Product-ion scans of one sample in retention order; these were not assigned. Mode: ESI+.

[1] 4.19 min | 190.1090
Mass|height
130.081|100
131.083|8
172.098|20
190.109|42

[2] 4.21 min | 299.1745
Mass|height
85.038|12
183.112|8
195.128|8
224.127|12
226.134|13
239.143|8
241.174|9
271.177|19
284.145|8
299.177|100

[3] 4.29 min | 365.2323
Mass|height
86.097|13
107.086|14
135.087|10
169.102|12
261.157|22
265.197|18
311.217|11
329.215|72
330.213|20
347.225|100

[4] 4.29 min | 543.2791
Mass|height
141.015|18
271.203|18
317.212|18
329.213|70
330.215|28
331.222|46
347.222|100
348.222|37
349.238|21
365.232|82

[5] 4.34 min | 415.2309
Mass|height
110.068|2
197.110|3
211.126|2
221.186|9
225.104|4
239.118|4
240.125|5
257.129|3
299.139|100
300.141|20

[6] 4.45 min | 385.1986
Mass|height
153.100|93
175.085|89
201.035|81
207.019|86
207.049|100
216.872|81
264.986|81
270.943|81
325.169|91
326.104|86

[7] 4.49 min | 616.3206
Mass|height
104.109|55
184.074|100
255.112|34
256.999|42
540.017|64
562.294|41
580.302|43
600.254|34
613.304|49
614.303|62

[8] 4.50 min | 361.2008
Mass|height
105.069|13
139.064|11
187.109|11
225.129|10
273.186|11
273.286|11
308.178|10
338.208|9
341.022|11
361.204|100

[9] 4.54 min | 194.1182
Mass|height
135.045|15
138.068|11
147.030|35
152.932|15
152.993|11
160.123|17
170.975|10
173.961|14
181.044|9
194.120|100

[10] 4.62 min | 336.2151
Mass|height
83.008|17
144.098|17
160.917|21
229.043|19
235.103|17
270.094|17
281.926|20
298.190|19
307.127|18
336.219|100

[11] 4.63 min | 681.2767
Mass|height
189.101|24
190.088|43
207.114|22
256.081|21
299.102|28
546.232|28
649.248|100
650.266|40
679.359|25
681.279|40

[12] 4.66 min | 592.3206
Mass|height
86.095|32
147.116|29
155.088|19
184.072|100
213.966|19
370.061|20
532.270|21
574.302|40
590.305|47
592.320|67

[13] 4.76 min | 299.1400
Mass|height
95.087|16
175.047|16
179.069|27
184.103|21
211.118|20
212.132|16
224.097|16
249.110|18
253.130|17
299.141|100

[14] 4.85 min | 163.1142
Mass|height
79.023|23
86.057|25
104.014|29
137.059|44
144.991|24
145.105|54
147.002|38
150.037|31
160.073|23
163.113|100

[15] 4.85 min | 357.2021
Mass|height
91.055|19
121.026|16
125.062|25
171.099|18
171.117|16
253.189|21
254.129|20
270.143|20
321.221|17
357.201|100

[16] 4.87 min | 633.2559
Mass|height
184.074|31
215.122|13
226.103|14
270.117|19
271.105|17
345.148|100
401.307|15
419.320|20
616.230|13
633.253|21

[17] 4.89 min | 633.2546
Mass|height
171.118|53
184.074|70
255.213|38
270.112|50
345.147|50
346.145|62
401.304|100
402.312|44
419.314|64
577.338|35

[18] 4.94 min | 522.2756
Mass|height
122.066|13
140.106|7
166.075|7
295.116|7
328.230|100
329.239|19
355.124|7
396.979|7
429.112|7
486.267|8

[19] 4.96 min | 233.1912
Mass|height
119.085|5
133.103|7
155.001|5
162.015|6
168.992|6
196.065|5
212.050|6
217.159|21
218.160|8
233.190|100

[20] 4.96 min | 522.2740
Mass|height
110.071|22
128.076|13
148.005|15
224.237|27
282.218|12
328.195|13
328.229|100
329.229|24
443.030|14
507.499|20

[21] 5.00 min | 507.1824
Mass|height
136.920|25
154.932|14
253.197|11
327.166|11
343.133|18
443.140|100
444.145|20
464.124|13
486.182|11
502.163|13

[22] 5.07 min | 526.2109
Mass|height
136.919|20
154.932|31
172.940|10
190.953|10
195.957|12
213.968|10
327.164|12
425.128|32
443.144|100
484.178|13

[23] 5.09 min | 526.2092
Mass|height
271.210|38
305.127|19
365.019|19
407.126|20
425.130|23
443.141|100
444.149|41
461.155|28
466.146|32
484.168|49

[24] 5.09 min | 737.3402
Mass|height
129.099|24
201.156|22
210.848|21
253.194|29
271.208|100
272.207|31
274.184|26
351.161|22
462.258|24
691.370|25

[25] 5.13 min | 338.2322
Mass|height
85.027|27
115.051|8
135.115|24
140.989|9
176.040|10
228.135|8
249.104|8
313.091|9
318.317|9
338.235|100

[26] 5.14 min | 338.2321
Mass|height
85.027|11
127.071|3
162.054|3
177.134|5
178.134|4
235.024|4
251.074|3
295.116|4
334.015|3
338.235|100

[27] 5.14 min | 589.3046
Mass|height
104.112|22
184.075|100
333.179|20
346.187|66
348.209|39
387.098|22
396.213|19
464.216|30
465.226|21
589.306|69

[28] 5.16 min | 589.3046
Mass|height
86.096|11
104.106|35
184.073|100
333.183|15
346.188|30
464.222|21
465.215|21
466.231|11
574.315|14
589.304|59

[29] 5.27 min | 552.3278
Mass|height
80.055|12
104.108|32
110.070|35
124.998|16
184.074|100
195.087|13
197.080|15
375.214|10
534.323|21
552.333|73

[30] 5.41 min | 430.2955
Mass|height
157.103|31
173.135|29
225.168|29
239.177|25
255.213|26
337.256|35
412.290|100
414.294|87
415.302|36
430.298|77

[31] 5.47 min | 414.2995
Mass|height
76.038|18
81.070|23
107.087|18
135.120|10
161.134|16
201.162|13
214.165|13
321.251|24
339.268|40
414.303|100

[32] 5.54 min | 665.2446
Mass|height
86.096|42
120.083|20
160.074|30
188.071|47
241.099|25
315.097|44
315.134|82
333.107|100
511.212|22
529.204|41

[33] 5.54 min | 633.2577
Mass|height
86.096|27
120.077|22
184.074|25
271.146|25
299.092|23
299.137|100
300.136|15
382.314|23
429.164|18
633.251|18

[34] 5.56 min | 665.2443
Mass|height
86.095|24
120.081|56
129.101|33
205.096|38
238.167|25
315.099|100
315.136|77
333.112|77
529.221|32
631.239|36

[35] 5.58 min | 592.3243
Mass|height
104.106|26
124.999|13
177.084|10
184.072|78
381.184|12
392.982|12
420.273|14
538.254|12
566.082|12
592.331|100

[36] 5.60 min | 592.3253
Mass|height
104.107|63
124.999|21
184.072|100
258.101|14
538.259|19
554.173|16
554.213|15
558.327|15
590.310|22
592.328|61

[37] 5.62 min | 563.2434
Mass|height
136.925|4
188.119|5
295.198|6
369.211|9
387.160|6
387.213|100
388.218|27
459.165|5
464.281|6
563.247|37

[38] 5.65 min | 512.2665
Mass|height
76.040|29
159.118|39
184.074|100
211.150|21
299.236|32
311.275|18
321.254|18
339.265|32
414.299|24
512.268|24

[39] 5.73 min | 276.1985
Mass|height
83.083|21
95.082|16
111.118|16
163.149|37
181.160|35
192.996|15
201.042|24
215.136|15
219.058|21
259.174|100

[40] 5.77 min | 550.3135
Mass|height
104.106|31
105.111|17
115.058|6
154.935|6
184.072|100
231.110|6
352.086|7
479.004|6
514.276|7
550.319|92

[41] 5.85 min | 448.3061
Mass|height
121.101|53
145.101|99
185.130|73
195.137|48
227.143|97
268.032|59
338.269|54
373.268|100
414.321|61
415.042|48

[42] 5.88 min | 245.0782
Mass|height
84.957|7
111.080|9
113.973|7
123.078|11
158.078|7
201.987|10
203.059|7
221.873|7
232.019|7
245.079|100

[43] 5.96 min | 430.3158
Mass|height
97.103|13
105.032|14
123.115|21
201.054|13
205.198|18
273.181|14
338.063|24
390.086|13
401.071|17
430.311|100

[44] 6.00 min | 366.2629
Mass|height
85.027|33
95.084|16
121.065|28
181.085|15
182.095|13
189.104|12
205.155|14
297.202|12
315.194|15
366.260|100

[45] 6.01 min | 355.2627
Mass|height
107.082|13
131.000|12
133.102|20
145.102|28
147.111|14
181.102|12
191.107|12
255.204|15
259.169|13
355.265|100

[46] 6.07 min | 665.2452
Mass|height
188.073|33
205.095|29
233.096|40
241.098|32
315.096|59
315.134|100
333.109|52
511.203|31
529.207|70
587.216|22

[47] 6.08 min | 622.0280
Mass|height
104.106|6
228.911|7
229.921|6
245.934|6
246.922|6
269.939|7
335.193|7
477.987|5
540.015|10
622.028|100

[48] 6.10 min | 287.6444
Mass|height
86.094|41
93.072|22
104.106|54
112.989|25
135.120|21
162.949|37
184.074|100
240.031|19
240.096|67
279.139|51

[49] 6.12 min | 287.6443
Mass|height
104.107|53
112.991|25
180.958|24
184.073|100
192.959|24
216.975|24
228.976|19
229.166|19
240.099|45
279.138|38

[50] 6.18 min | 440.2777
Mass|height
86.098|12
104.105|44
184.075|100
224.166|8
225.114|7
345.208|9
387.013|9
413.161|8
422.275|9
440.282|87

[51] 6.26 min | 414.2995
Mass|height
76.043|100
137.097|53
149.133|53
161.133|79
189.122|84
201.163|66
203.146|87
241.162|57
312.153|53
370.659|62

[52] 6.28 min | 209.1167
Mass|height
81.069|4
119.950|6
121.031|6
135.043|33
139.037|29
153.056|14
154.060|4
179.013|6
187.092|6
209.119|100

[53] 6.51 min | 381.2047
Mass|height
82.065|16
93.070|16
147.116|15
151.147|29
201.118|17
234.226|18
262.246|16
263.234|16
361.223|23
381.201|100

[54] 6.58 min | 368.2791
Mass|height
85.028|12
85.100|6
109.102|12
117.067|6
229.194|6
241.142|7
302.916|6
304.127|9
330.197|7
368.281|100

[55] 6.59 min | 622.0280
Mass|height
186.967|5
225.934|4
246.923|8
247.935|4
267.939|5
311.948|3
477.985|5
540.004|11
603.292|4
622.030|100

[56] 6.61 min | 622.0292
Mass|height
212.915|6
245.941|13
246.922|8
285.950|5
331.956|7
393.975|7
413.973|8
540.005|13
558.026|6
622.027|100

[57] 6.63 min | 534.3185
Mass|height
104.107|15
184.074|100
277.216|8
373.016|11
381.663|16
459.170|11
471.324|11
474.109|11
518.354|11
534.315|65

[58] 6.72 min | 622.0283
Mass|height
255.210|36
256.210|4
273.222|14
429.299|5
430.300|5
447.315|6
449.254|13
450.252|4
477.987|6
622.028|100

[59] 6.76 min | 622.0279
Mass|height
224.956|4
229.919|8
255.212|15
273.215|5
331.955|5
449.262|7
475.992|5
477.990|6
540.007|12
622.029|100

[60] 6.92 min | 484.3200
Mass|height
125.021|18
127.033|36
184.070|34
185.097|35
335.253|75
363.250|24
381.253|27
440.335|92
441.337|39
484.325|100

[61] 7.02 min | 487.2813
Mass|height
86.093|15
104.106|88
105.111|20
146.983|13
184.069|15
229.218|13
285.248|31
431.218|100
432.220|28
487.280|82

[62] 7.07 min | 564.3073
Mass|height
86.097|24
104.106|25
146.981|25
184.077|20
185.077|25
212.134|22
505.237|39
506.234|21
546.355|17
564.300|100

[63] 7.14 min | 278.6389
Mass|height
93.070|18
104.106|100
112.989|25
131.002|20
136.930|24
167.044|24
184.073|73
192.955|19
240.098|52
270.137|20

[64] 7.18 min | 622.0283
Mass|height
104.107|11
225.931|5
228.910|6
246.919|5
287.950|5
455.991|8
505.234|7
540.011|17
564.305|12
622.029|100

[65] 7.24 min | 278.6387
Mass|height
86.100|62
105.069|77
109.101|69
111.118|72
114.026|88
153.159|65
169.052|66
180.113|60
219.172|91
265.158|100

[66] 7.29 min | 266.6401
Mass|height
83.088|24
86.095|24
104.107|89
133.069|20
139.028|23
184.072|100
209.120|19
212.140|26
228.982|30
229.110|24

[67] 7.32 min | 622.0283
Mass|height
184.075|5
191.957|6
247.927|5
331.957|8
361.275|8
477.981|5
540.004|6
558.021|5
619.287|10
622.029|100

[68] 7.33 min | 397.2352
Mass|height
81.071|8
123.041|7
181.083|7
327.236|6
337.200|11
353.718|7
387.271|6
395.224|15
395.275|12
397.240|100

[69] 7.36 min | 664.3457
Mass|height
104.105|25
122.059|48
188.089|57
361.274|40
580.302|100
628.319|34
629.335|26
646.333|23
647.337|28
664.352|71

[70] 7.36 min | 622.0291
Mass|height
129.052|6
227.927|6
269.937|6
361.271|33
362.279|13
373.966|6
393.969|7
477.986|8
540.004|16
622.026|100

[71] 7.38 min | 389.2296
Mass|height
93.069|4
184.077|5
191.117|4
308.126|4
310.136|3
314.151|4
353.265|6
387.211|4
387.331|5
389.231|100

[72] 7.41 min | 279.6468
Mass|height
86.096|44
125.000|70
136.931|17
162.945|21
166.064|17
180.957|23
181.026|27
184.073|100
240.099|98
241.106|17

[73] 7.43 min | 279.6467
Mass|height
86.096|40
104.107|31
112.991|18
125.000|39
162.947|13
166.064|20
181.027|12
184.074|95
240.100|100
241.105|12

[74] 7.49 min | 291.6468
Mass|height
104.108|18
124.998|40
136.931|30
151.120|15
162.944|19
181.024|18
184.074|54
240.095|25
249.185|100
250.185|16

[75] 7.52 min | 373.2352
Mass|height
129.072|16
166.938|10
187.069|9
217.041|8
333.752|12
337.237|18
353.232|14
355.236|12
371.223|10
373.231|100

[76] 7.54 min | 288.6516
Mass|height
81.072|21
86.096|32
104.106|54
125.002|34
184.074|64
196.930|31
208.925|24
237.995|29
240.098|100
256.004|44

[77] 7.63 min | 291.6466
Mass|height
80.945|39
86.096|38
93.072|49
104.106|100
118.921|43
125.000|38
184.076|65
188.011|34
210.965|42
227.970|32

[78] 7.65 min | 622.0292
Mass|height
184.078|9
245.936|4
267.941|5
290.925|3
347.694|3
361.278|3
363.284|4
394.967|3
540.006|13
622.030|100

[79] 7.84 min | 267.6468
Mass|height
112.994|38
118.920|53
125.001|59
139.032|34
149.012|34
162.948|40
180.959|45
184.073|100
198.965|38
210.961|43

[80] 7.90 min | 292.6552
Mass|height
81.070|18
95.087|19
104.108|54
112.989|28
167.041|23
180.955|14
184.071|100
216.981|19
239.989|15
240.100|60

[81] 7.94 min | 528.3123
Mass|height
104.108|25
184.074|65
185.073|19
186.077|44
187.080|11
387.286|63
388.297|17
510.303|23
525.366|31
528.316|100

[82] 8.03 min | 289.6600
Mass|height
97.100|24
104.107|45
118.920|19
125.000|33
165.022|22
184.073|100
240.100|77
252.952|36
256.012|20
272.993|27

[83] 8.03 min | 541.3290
Mass|height
86.097|16
104.107|99
146.981|33
162.947|8
184.072|16
339.290|24
485.265|100
486.267|18
504.345|8
541.329|78

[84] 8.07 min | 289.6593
Mass|height
79.053|18
83.084|20
86.097|30
104.105|28
124.998|31
181.026|16
184.071|60
237.996|27
240.099|100
256.003|31

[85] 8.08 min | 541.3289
Mass|height
86.096|10
104.107|100
105.109|4
146.981|17
184.074|9
339.290|18
485.263|91
486.264|12
504.345|6
541.329|69

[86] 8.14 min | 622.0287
Mass|height
104.107|12
184.073|8
245.936|12
287.942|8
290.926|8
309.949|7
455.977|8
477.979|7
540.010|7
622.026|100

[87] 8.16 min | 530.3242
Mass|height
86.098|19
104.105|100
146.981|31
184.075|19
389.305|70
390.312|23
473.270|61
512.315|33
528.345|20
530.328|67

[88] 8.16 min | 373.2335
Mass|height
93.037|8
129.071|7
141.131|7
167.086|8
205.079|7
259.217|9
331.270|7
338.274|8
371.225|26
373.238|100

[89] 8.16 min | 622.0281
Mass|height
162.958|4
184.074|12
208.967|4
247.931|11
283.031|4
477.986|5
539.998|8
560.396|4
578.281|5
622.029|100

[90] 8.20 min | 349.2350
Mass|height
109.019|3
125.059|5
129.056|13
133.096|4
184.070|5
189.160|5
239.178|5
318.176|3
329.243|4
349.235|100

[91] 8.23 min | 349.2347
Mass|height
123.080|10
144.090|9
184.073|23
217.164|14
264.266|10
291.238|12
299.167|10
305.667|12
339.133|11
349.231|100

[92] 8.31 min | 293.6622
Mass|height
86.097|31
104.108|100
118.920|43
136.037|26
162.950|36
165.167|22
184.071|75
186.078|33
256.160|25
266.148|52

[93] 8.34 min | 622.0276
Mass|height
104.108|8
145.999|5
184.076|13
227.924|6
245.937|7
349.243|8
393.966|6
540.003|14
558.014|10
622.027|100

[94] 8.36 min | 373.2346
Mass|height
90.949|7
123.044|7
135.118|7
155.083|7
167.088|7
182.113|7
184.071|10
371.221|18
371.252|11
373.237|100

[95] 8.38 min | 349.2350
Mass|height
95.086|11
123.125|7
125.057|15
184.073|27
264.264|17
283.171|10
298.155|7
317.690|7
329.207|7
349.234|100

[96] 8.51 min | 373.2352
Mass|height
91.053|8
118.916|8
131.087|10
155.001|9
181.100|14
217.039|11
297.679|8
331.299|9
333.318|9
373.237|100

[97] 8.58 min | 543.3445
Mass|height
146.981|93
184.073|20
341.306|100
342.311|22
448.231|15
487.277|66
496.393|13
507.502|15
532.388|16
543.344|53

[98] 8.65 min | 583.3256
Mass|height
155.007|54
184.072|100
185.073|27
291.133|22
341.303|41
539.825|14
565.315|19
580.394|17
581.386|15
583.323|17

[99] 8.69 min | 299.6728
Mass|height
104.108|33
112.991|39
124.999|33
139.034|26
162.948|44
167.045|27
184.072|100
192.958|27
198.972|29
291.169|39

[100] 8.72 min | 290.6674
Mass|height
95.088|63
107.084|80
135.116|55
136.934|41
166.056|40
184.074|100
193.051|36
198.967|35
281.848|45
284.026|63

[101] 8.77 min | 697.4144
Mass|height
124.998|4
184.074|71
347.216|2
397.242|2
449.221|2
475.788|2
689.812|2
693.482|5
694.479|5
697.415|100

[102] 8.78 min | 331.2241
Mass|height
124.086|14
141.093|15
155.109|13
184.077|24
221.157|13
237.111|13
240.097|27
291.171|14
324.228|13
331.225|100

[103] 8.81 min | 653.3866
Mass|height
104.104|4
165.088|5
184.073|12
185.078|5
331.217|3
347.220|5
355.221|7
650.446|4
651.442|5
653.386|100

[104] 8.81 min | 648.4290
Mass|height
86.095|6
125.000|4
133.085|6
184.073|100
185.076|8
233.189|4
277.217|5
347.228|7
646.407|40
648.429|40

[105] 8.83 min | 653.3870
Mass|height
165.090|7
166.940|5
183.104|5
184.074|52
185.082|5
213.108|7
355.227|7
650.441|25
651.433|8
653.384|100

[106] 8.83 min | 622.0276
Mass|height
165.092|13
224.926|7
289.938|9
321.243|6
351.964|7
468.697|6
477.996|10
539.999|15
567.401|7
622.027|100

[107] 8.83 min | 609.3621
Mass|height
153.071|3
184.072|15
199.055|5
355.213|3
513.135|3
514.276|3
606.430|9
607.371|4
607.427|6
609.361|100

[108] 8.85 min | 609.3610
Mass|height
131.090|2
146.987|2
173.074|2
184.072|18
329.221|2
333.233|3
547.336|2
606.414|9
607.427|4
609.358|100

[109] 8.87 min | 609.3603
Mass|height
131.086|4
184.073|28
215.022|4
333.237|6
419.202|4
549.331|4
606.252|4
606.409|7
607.375|4
609.361|100

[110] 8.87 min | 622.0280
Mass|height
104.106|9
124.998|6
184.075|35
186.962|8
246.920|6
297.130|6
310.146|8
540.009|15
558.037|7
622.025|100

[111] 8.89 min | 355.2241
Mass|height
123.118|6
124.998|7
143.097|5
172.983|6
184.077|9
285.830|5
315.227|5
326.373|5
353.299|7
355.223|100

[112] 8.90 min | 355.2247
Mass|height
83.048|4
84.081|4
117.070|6
184.074|7
187.103|5
189.127|4
197.133|4
315.233|6
353.163|5
355.224|100

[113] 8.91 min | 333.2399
Mass|height
97.103|17
104.109|16
121.101|17
143.106|17
275.234|18
308.663|18
311.660|22
331.220|34
331.271|35
333.242|100

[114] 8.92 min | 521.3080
Mass|height
86.096|5
104.106|29
125.000|10
184.073|100
185.075|6
258.110|4
341.301|4
506.362|4
519.391|4
521.310|37

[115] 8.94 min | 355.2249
Mass|height
77.005|11
93.072|12
134.956|7
147.079|7
184.076|11
187.141|9
189.126|7
235.138|10
353.268|8
355.225|100

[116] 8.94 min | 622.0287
Mass|height
124.999|5
125.993|8
184.072|9
227.908|5
267.937|6
285.945|8
331.957|6
540.005|10
619.415|7
622.031|100

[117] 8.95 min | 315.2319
Mass|height
81.069|10
129.069|19
144.091|12
155.090|11
159.115|18
171.114|12
199.148|16
201.128|13
283.209|12
315.234|100

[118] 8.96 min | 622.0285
Mass|height
184.073|24
227.929|5
373.970|6
383.225|5
413.982|5
477.995|8
540.006|7
551.304|5
619.412|12
622.030|100

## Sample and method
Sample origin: Homo sapiens
Instrument: maXis 4G
Preparation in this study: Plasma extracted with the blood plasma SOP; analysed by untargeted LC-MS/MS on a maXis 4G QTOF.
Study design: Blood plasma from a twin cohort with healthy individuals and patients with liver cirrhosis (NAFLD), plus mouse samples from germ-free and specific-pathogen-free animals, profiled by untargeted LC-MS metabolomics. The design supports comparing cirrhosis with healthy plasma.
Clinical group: healthy
Material: blood plasma
Project: Nobel twin study blood plasma
